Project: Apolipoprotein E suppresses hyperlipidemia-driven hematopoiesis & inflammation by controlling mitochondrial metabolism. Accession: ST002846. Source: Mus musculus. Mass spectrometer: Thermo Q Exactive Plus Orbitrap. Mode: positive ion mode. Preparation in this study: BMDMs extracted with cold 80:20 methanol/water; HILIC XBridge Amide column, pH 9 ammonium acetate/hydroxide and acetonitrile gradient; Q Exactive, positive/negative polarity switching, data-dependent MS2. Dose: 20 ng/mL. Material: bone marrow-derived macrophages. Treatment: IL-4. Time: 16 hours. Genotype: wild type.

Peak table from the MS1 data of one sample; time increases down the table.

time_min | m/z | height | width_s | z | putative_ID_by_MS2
14.80 | 148.116 | 9.5e6 | 8 | 1 |
14.86 | 146.165 | 3.1e6 | 20 | - | spermidine, C7H19N3 [M+H]+
14.86 | 131.090 | 1.7e6 | 20 | 1 |
14.91 | 64.016 | 6.6e6 | 10 | - |
14.91 | 114.066 | 6.1e6 | 35 | - | C4H8N3O+
14.94 | 147.113 | 1.5e8 | 22 | - |
14.94 | 130.086 | 3.6e7 | 22 | - | C6H12NO2+
14.94 | 132.102 | 4.5e6 | 17 | - |
14.94 | 129.102 | 2.7e6 | 27 | 1 |
14.94 | 84.081 | 1.9e6 | 18 | 1 |
14.99 | 613.158 | 2.9e7 | 10 | 1 |
15.02 | 635.140 | 2.0e6 | 12 | 1 |
15.05 | 161.128 | 3.5e7 | 20 | 1 |
15.05 | 83.060 | 8.4e6 | 18 | - |
15.05 | 144.102 | 3.6e6 | 18 | 1 |
15.05 | 118.086 | 2.0e6 | 54 | - | C5H12NO2+
15.16 | 64.016 | 6.2e6 | 12 | - |
15.19 | 83.060 | 7.9e6 | 24 | - |
15.19 | 132.102 | 4.1e6 | 20 | 1 |
15.22 | 123.055 | 2.0e6 | 15 | - |
15.27 | 64.016 | 5.6e6 | 10 | - |
15.30 | 105.042 | 4.6e6 | 12 | - |
15.36 | 502.002 | 4.9e6 | 17 | 1 |
15.36 | 309.165 | 4.1e6 | 17 | 1 |
15.36 | 175.144 | 1.9e6 | 7 | - |
15.44 | 90.055 | 3.0e6 | 15 | - |
15.47 | 175.144 | 2.8e6 | 21 | 1 |
15.47 | 123.055 | 2.0e6 | 24 | - |
15.50 | 105.042 | 4.9e6 | 10 | - |
15.50 | 132.102 | 4.1e6 | 21 | - | C6H14NO2+
15.70 | 105.042 | 4.3e6 | 24 | - |
15.84 | 114.066 | 4.0e6 | 9 | - |
16.02 | 64.016 | 4.4e6 | 33 | - |
16.07 | 83.060 | 6.4e6 | 7 | - |
16.13 | 132.102 | 4.0e6 | 17 | - | C6H14NO2+
16.13 | 114.066 | 3.8e6 | 17 | - |
16.19 | 165.051 | 1.9e6 | 111 | - |
16.30 | 132.102 | 3.8e6 | 17 | - | C6H14NO2+
16.30 | 114.066 | 3.5e6 | 17 | - |
16.30 | 90.055 | 2.8e6 | 26 | - |
16.30 | 118.086 | 1.7e6 | 41 | - | C5H12NO2+
16.53 | 105.042 | 3.8e6 | 28 | - |
16.59 | 64.016 | 3.4e6 | 10 | - |
16.68 | 90.055 | 2.6e6 | 19 | - |
16.85 | 114.066 | 3.0e6 | 40 | - |
16.94 | 105.042 | 3.4e6 | 29 | - |
16.94 | 64.016 | 3.3e6 | 30 | - |
17.43 | 114.066 | 2.6e6 | 9 | - |
17.61 | 114.066 | 2.4e6 | 30 | - |
17.72 | 90.055 | 2.3e6 | 25 | - |
18.08 | 105.042 | 3.5e6 | 19 | - |
18.19 | 132.102 | 3.6e6 | 106 | - | C6H14NO2+
18.19 | 64.016 | 3.5e6 | 16 | - |
18.28 | 90.055 | 2.4e6 | 29 | - |
18.34 | 79.990 | 2.7e6 | 12 | - |
18.34 | 146.165 | 2.1e6 | 42 | - | spermidine, C7H19N3 [M+H]+
18.36 | 83.060 | 7.4e6 | 12 | - |
18.42 | 105.042 | 3.7e6 | 22 | - |
18.45 | 81.045 | 1.9e6 | 118 | - |
18.48 | 64.016 | 3.5e6 | 10 | - |
18.56 | 83.060 | 7.8e6 | 15 | - |
18.77 | 105.042 | 4.1e6 | 21 | - |
18.88 | 79.990 | 3.1e6 | 10 | - |
18.91 | 132.102 | 3.6e6 | 29 | - | C6H14NO2+
18.94 | 146.165 | 2.8e6 | 29 | - | spermidine, C7H19N3 [M+H]+
